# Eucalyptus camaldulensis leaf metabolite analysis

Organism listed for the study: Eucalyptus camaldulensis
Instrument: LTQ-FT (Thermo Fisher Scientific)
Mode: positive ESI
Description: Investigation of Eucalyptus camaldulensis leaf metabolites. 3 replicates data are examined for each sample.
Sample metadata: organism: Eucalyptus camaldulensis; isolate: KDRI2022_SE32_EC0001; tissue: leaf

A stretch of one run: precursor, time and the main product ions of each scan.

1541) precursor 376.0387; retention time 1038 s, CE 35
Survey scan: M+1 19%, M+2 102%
307.9740 999

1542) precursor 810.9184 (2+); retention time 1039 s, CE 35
666.1351 195
680.0741 772
722.6124 213
736.3701 999
736.9951 616
788.1494 283
793.6664 145
1065.4553 115
1164.5098 275
1165.5049 134

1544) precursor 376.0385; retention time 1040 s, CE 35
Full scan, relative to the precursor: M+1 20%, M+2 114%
307.9682 999

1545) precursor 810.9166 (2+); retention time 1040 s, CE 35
666.0776 150
680.0438 514
722.3887 73
723.0227 76
736.5820 999
788.1386 177
1065.4512 76
1164.5132 172
1165.5657 95
1221.5400 82

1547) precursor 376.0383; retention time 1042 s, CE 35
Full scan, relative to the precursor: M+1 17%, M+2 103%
307.9535 999

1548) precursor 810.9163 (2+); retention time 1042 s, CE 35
665.8320 100
680.0540 502
722.6041 150
736.5717 999
788.1575 202
793.6252 87
1065.4546 76
1164.5121 193
1165.5459 90
1221.5315 73

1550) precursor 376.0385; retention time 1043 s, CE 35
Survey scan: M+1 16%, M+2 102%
307.9696 999

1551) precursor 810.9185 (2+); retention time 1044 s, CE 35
665.8600 91
679.8081 315
680.4619 264
722.4583 100
736.6464 999
787.8915 107
788.6555 95
793.2248 80
1164.5161 180
1165.5698 85

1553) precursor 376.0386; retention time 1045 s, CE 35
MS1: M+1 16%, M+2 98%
307.9818 999

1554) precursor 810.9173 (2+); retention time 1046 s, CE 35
665.8991 87
679.8037 324
680.4695 273
722.4445 85
736.5828 999
737.4380 87
788.1454 179
793.2314 86
1164.4978 174
1165.5198 91

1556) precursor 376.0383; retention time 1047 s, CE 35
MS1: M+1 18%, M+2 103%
307.9758 999

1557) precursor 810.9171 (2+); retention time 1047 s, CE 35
666.0749 161
680.0502 537
722.6174 132
736.5673 999
737.4127 92
788.1376 197
793.2332 81
1065.4851 75
1164.4895 177
1165.5304 92

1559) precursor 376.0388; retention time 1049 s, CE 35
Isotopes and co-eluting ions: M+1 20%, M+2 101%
307.9624 999

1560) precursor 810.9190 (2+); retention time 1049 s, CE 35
666.0877 150
679.7950 291
680.4666 239
722.3506 80
736.5548 999
737.4409 78
787.8630 89
788.4805 122
1164.4872 168
1165.5315 89

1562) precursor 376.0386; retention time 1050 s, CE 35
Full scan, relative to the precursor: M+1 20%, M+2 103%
307.9699 999

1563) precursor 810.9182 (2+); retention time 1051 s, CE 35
665.8300 146
666.4430 130
680.0466 814
722.6317 225
736.3999 999
737.0065 688
788.1150 356
1164.5583 320
1165.6023 150
1221.5573 113

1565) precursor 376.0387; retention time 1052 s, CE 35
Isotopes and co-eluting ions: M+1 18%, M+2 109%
307.9601 999

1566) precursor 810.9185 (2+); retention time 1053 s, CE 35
666.0390 233
679.8640 560
680.5159 405
722.6000 227
736.3164 999
736.9742 885
787.8956 220
788.5232 148
1065.4674 146
1164.5220 282

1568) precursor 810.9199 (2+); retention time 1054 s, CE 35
666.0831 137
680.0298 541
722.6151 140
736.5684 999
737.4428 71
788.1205 186
1065.4832 77
1164.5212 172
1165.5356 84
1221.5438 83

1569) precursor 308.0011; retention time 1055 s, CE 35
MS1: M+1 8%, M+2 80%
175.0008 94
180.0463 32
202.0754 288
208.1534 81
209.1710 85
238.0691 34
244.0440 913
245.0702 130
266.0040 546
279.9668 999

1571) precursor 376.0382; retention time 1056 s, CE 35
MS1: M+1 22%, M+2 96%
308.0008 999

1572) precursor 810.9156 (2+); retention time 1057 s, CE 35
666.0764 205
680.0328 762
722.4194 142
736.3632 999
737.0128 683
788.1435 281
793.5841 129
1164.5483 260
1165.5935 165
1221.5503 118

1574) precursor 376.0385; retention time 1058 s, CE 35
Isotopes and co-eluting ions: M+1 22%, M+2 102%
307.9903 999

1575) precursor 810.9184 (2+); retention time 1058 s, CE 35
666.4852 81
679.8034 308
680.4633 260
722.3835 81
736.5599 999
788.1174 191
793.0816 82
1164.4802 153
1165.5255 109
1221.5725 83

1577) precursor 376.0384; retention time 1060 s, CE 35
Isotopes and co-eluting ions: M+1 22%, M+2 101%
307.9620 999

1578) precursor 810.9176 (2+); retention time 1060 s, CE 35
665.9225 78
680.0619 530
722.6129 128
736.5900 999
737.4354 77
788.0941 183
793.5683 76
1065.5248 74
1164.5383 173
1165.5610 98

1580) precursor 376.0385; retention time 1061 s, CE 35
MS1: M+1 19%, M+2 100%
307.9738 999

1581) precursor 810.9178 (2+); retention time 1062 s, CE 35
666.1022 135
679.8345 307
680.4505 283
722.6297 136
736.5817 999
737.4545 100
788.1516 179
1164.5349 176
1165.5593 92
1221.5953 74

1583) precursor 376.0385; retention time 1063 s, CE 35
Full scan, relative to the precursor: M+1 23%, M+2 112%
307.9863 999

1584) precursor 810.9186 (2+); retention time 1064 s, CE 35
665.8969 127
680.0452 806
722.6077 216
736.3801 999
736.9969 700
788.1561 288
793.1911 115
1164.5356 260
1165.5654 143
1221.5668 116

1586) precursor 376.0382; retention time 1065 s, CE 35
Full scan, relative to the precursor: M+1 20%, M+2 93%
307.9957 999

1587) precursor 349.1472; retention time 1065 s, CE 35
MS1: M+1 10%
187.1553 999
188.1666 28

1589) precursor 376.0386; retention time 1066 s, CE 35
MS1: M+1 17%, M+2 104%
307.9627 999

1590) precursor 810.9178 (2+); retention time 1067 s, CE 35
665.8416 155
679.8259 477
680.4851 479
722.6236 232
736.3753 999
737.0033 741
788.0978 340
1164.5403 282
1165.5562 139
1221.5430 147

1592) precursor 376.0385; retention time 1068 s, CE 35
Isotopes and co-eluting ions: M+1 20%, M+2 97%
307.9921 999

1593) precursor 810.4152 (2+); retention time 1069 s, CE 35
666.0871 150
680.0623 506
722.3909 94
723.0019 75
736.5698 999
737.4714 80
788.1500 195
793.1424 73
1164.5267 172
1165.5657 102

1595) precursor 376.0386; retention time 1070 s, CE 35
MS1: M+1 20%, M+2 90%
307.9797 999

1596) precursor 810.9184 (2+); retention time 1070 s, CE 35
666.0370 202
680.0563 761
722.3543 111
736.3538 999
737.0089 765
788.1456 304
793.5140 128
1065.4941 115
1164.5122 248
1165.5184 150

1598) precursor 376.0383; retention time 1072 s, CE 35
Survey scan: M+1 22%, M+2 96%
307.9565 999

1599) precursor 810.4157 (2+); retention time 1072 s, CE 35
666.0223 144
680.0613 572
722.6232 132
736.5676 999
737.4212 93
787.8503 94
788.5652 125
1065.4490 88
1164.5109 188
1165.5603 100

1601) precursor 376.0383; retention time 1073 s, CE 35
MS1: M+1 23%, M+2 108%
307.9601 999

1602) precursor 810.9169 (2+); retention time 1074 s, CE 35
666.0761 151
679.8648 361
680.5222 241
722.3812 98
736.5711 999
787.8943 96
788.6354 105
793.2654 98
1164.5317 180
1165.5540 101

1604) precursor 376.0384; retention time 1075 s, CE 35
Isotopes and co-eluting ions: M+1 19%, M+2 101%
307.9758 999

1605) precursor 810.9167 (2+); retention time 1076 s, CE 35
666.0695 151
679.8815 316
680.4881 207
722.6850 162
736.5850 999
737.4568 81
788.0869 176
793.1601 92
1164.4696 169
1165.5339 94

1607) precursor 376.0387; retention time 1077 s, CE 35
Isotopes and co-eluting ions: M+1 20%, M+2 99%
307.9922 999

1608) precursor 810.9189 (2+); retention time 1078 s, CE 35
666.0497 159
679.8311 290
680.4534 292
722.3468 91
736.5696 999
737.4477 83
788.1486 169
793.1528 80
1164.4908 180
1165.5312 93

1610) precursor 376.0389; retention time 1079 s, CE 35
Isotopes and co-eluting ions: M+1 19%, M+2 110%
307.9669 999

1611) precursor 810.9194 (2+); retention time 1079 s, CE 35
666.0877 147
680.0456 487
722.6380 144
736.5927 999
737.4633 81
788.1034 186
793.1547 74
1065.4956 77
1164.5002 163
1165.5830 93

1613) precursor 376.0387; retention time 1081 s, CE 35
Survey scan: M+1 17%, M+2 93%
307.9626 999

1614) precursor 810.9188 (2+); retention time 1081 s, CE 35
666.1118 225
679.8391 447
680.4644 415
722.6378 211
736.3830 999
737.0117 671
788.0843 262
793.6155 126
1164.5034 255
1165.5474 144

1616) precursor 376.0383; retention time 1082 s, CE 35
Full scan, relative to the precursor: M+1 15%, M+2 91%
307.9939 999

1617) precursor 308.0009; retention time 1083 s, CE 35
175.0159 94
180.0328 31
202.0008 297
208.1375 81
209.1067 84
237.9689 31
244.0288 888
245.1263 118
265.9296 519
280.0028 999

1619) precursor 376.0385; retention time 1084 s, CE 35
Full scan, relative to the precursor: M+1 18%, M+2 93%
307.9885 999

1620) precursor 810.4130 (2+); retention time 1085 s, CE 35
666.0777 237
680.0571 901
722.6745 220
736.3718 999
737.0060 724
788.1918 313
793.5588 125
1065.4614 134
1164.5295 271
1165.5935 141

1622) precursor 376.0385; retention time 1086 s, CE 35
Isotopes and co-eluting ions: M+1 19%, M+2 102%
307.9719 999

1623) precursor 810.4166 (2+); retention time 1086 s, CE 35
665.8331 136
679.8820 510
680.5153 398
722.3761 137
736.2940 999
736.9875 886
788.1141 343
1065.4657 131
1164.5293 300
1165.5428 163

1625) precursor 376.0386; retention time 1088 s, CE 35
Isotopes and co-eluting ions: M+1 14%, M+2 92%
307.9587 999

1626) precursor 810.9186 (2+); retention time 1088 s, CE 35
666.0834 126
679.7895 296
680.5104 265
722.5905 142
736.5767 999
787.8500 99
788.5712 104
1065.4875 88
1164.5182 174
1165.5298 101

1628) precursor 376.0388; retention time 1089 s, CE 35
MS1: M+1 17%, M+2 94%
307.9762 999

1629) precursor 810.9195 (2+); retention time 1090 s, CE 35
665.8411 128
666.4477 140
680.0347 898
722.6241 193
736.3909 999
736.9936 670
787.8978 160
788.6437 160
1164.5303 250
1165.5146 171

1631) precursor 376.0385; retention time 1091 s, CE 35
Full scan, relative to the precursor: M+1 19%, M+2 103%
307.9601 999

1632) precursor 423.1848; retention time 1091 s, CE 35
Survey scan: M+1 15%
261.1308 999
262.1448 66

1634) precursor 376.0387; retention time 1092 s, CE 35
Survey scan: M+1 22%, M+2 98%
307.9755 999

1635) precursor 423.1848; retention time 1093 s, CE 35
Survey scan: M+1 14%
261.1381 999
262.2356 61

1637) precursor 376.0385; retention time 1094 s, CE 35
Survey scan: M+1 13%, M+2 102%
307.9681 999

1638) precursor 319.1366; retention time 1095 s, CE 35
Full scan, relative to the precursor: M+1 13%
157.1452 999
185.0460 47
301.1096 30

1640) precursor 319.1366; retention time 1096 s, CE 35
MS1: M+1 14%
157.1411 999
185.0891 62
300.9462 26

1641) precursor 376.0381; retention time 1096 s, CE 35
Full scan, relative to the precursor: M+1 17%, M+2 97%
307.9567 999

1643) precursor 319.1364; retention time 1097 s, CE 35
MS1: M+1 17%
157.0821 999
185.0298 50

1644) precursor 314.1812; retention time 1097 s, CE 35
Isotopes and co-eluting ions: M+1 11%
135.0966 999
296.7159 240

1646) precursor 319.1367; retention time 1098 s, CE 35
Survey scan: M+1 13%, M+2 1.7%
157.0864 999
185.0702 43

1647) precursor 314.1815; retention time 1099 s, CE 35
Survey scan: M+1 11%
135.0844 999
295.8612 42
296.6841 209

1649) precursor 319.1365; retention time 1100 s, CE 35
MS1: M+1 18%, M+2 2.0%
157.1300 999
185.1286 78

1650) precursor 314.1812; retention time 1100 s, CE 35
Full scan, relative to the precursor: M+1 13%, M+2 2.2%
117.0781 23
135.0531 999
296.1381 54
296.8313 192

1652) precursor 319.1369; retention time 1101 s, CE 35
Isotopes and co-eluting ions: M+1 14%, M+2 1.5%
157.0641 999
185.0773 54

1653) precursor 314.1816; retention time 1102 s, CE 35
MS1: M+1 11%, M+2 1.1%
135.0831 999
296.0850 56
296.7626 200

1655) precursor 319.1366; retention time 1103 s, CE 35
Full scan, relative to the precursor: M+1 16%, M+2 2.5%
157.0812 999
185.1383 49
229.0472 24

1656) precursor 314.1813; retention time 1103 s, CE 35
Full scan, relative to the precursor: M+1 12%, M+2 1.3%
135.0835 999
295.8094 35
296.6819 229

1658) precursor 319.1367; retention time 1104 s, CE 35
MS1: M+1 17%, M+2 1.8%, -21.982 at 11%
157.1483 999
185.0076 60

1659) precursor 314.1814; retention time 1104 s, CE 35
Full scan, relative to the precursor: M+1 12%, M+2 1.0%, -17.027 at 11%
135.0889 999
295.8935 40
296.7633 208

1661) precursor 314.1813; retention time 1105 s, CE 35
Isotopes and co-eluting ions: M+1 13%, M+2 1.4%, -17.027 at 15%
135.0725 999
295.9860 45
296.7148 195

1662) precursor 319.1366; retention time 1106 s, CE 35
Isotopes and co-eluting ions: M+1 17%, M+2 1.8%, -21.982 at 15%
157.0955 999
184.9928 53

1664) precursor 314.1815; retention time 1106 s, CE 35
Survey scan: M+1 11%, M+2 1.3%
135.1027 999
295.9464 49
296.7241 192

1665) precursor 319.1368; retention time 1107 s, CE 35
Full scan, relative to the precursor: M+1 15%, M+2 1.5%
157.1420 999
185.1389 56

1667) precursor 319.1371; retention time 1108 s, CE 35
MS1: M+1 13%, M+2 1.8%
157.0811 999
185.0463 50

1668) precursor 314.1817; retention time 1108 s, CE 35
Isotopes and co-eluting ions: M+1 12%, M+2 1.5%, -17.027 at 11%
135.0923 999
296.0931 37
296.7232 192

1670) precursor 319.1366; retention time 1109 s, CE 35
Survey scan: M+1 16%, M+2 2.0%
157.1452 999
185.0405 62

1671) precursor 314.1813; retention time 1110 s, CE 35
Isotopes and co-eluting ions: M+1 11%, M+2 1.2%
135.1093 999
296.6456 235

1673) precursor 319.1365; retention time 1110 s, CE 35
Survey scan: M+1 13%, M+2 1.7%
157.0769 999
185.0940 54

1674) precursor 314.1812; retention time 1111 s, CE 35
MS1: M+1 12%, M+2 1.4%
135.1447 999
295.9043 33
296.6886 207

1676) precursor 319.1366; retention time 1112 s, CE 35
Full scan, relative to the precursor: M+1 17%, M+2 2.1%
157.0972 999
185.1227 59

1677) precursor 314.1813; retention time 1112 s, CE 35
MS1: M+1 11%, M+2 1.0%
135.0744 999
295.9843 55
296.8116 204

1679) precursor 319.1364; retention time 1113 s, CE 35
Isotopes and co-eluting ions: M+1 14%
157.0606 999
185.1557 60

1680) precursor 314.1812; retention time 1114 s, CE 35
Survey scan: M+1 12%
117.0442 22
135.0786 999
295.8848 42
296.7589 209

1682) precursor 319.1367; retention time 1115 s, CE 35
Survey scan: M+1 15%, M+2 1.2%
157.1555 999
185.1566 80

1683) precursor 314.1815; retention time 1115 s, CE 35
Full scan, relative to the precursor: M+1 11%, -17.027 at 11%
117.1367 21
135.1092 999

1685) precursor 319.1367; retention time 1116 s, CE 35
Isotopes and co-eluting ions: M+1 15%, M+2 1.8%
157.1570 999
185.0975 65

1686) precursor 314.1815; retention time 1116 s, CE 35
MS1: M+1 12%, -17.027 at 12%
135.0668 999

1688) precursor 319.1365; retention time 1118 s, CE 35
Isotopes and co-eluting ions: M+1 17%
157.1360 999
185.0762 85

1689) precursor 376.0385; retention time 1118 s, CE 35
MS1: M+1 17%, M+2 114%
307.9745 999

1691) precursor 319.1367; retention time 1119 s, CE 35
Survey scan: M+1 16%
157.0847 999
184.9828 61
301.1948 53

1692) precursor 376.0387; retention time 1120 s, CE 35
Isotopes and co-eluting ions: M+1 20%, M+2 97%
307.9843 999

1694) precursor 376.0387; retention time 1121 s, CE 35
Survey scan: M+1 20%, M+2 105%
307.9882 999

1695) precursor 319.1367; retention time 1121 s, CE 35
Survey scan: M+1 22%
157.0667 999
185.0847 63
273.1263 22
301.1562 70

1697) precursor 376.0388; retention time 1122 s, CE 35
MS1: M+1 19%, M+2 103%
307.9723 999

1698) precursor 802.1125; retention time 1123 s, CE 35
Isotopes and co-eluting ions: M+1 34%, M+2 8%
259.0537 108
277.0872 999
303.1685 676
321.0347 146
446.9745 110
464.9625 361
483.1163 94
766.7815 504
783.9760 106
784.8160 158

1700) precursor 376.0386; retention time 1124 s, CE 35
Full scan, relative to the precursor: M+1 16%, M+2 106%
307.9611 999

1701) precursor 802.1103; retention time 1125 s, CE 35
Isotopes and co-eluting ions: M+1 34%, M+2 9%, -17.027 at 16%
259.0607 129
277.0657 999
303.0515 748
321.0886 162
446.9794 113
464.9589 405
483.1495 99
766.8073 557
784.1027 136
784.9106 147

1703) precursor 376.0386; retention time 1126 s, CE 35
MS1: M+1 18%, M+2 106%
307.9736 999

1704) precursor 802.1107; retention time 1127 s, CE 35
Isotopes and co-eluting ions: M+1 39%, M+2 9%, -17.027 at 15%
259.1487 124
277.0779 999
303.0675 684
320.9070 213
447.1165 109
464.9486 404
483.0847 85
766.7720 554
784.0219 114
784.9400 162

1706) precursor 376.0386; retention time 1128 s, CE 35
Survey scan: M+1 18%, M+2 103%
307.9824 999

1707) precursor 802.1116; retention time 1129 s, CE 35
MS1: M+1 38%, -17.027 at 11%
259.0276 115
277.1528 999
303.0457 692
320.9400 180
447.0594 102
464.9855 407
483.0963 102
766.7725 548
783.9922 121
784.9523 161

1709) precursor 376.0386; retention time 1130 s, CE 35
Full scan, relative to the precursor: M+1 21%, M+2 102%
307.9526 999

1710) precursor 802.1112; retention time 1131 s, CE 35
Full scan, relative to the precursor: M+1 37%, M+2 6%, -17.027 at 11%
259.0606 108
277.0316 999
303.0310 665
321.1470 137
446.9500 97
464.9891 413
483.0175 98
766.7780 533
783.9936 114
784.9405 150

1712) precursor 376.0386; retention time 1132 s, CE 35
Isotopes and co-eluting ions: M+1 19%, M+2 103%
307.9448 999

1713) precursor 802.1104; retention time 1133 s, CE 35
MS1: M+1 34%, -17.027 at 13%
259.0478 115
277.0669 999
303.0673 630
320.9142 175
446.9980 92
464.9651 396
483.1205 93
766.7835 534
783.9567 105
784.8570 170

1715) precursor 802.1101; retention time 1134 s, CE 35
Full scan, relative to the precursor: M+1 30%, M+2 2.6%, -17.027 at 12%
259.0251 114
277.0446 999
303.0927 685
321.1304 156
447.1003 102
465.0954 379
483.0673 121
766.7626 559
784.0983 143
785.0027 157

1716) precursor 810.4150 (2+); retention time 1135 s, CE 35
665.8362 93
679.8375 333
680.5119 229
722.4153 78
736.5969 999
788.0879 176
793.2594 83
1065.4998 75
1164.5087 177
1165.5217 94
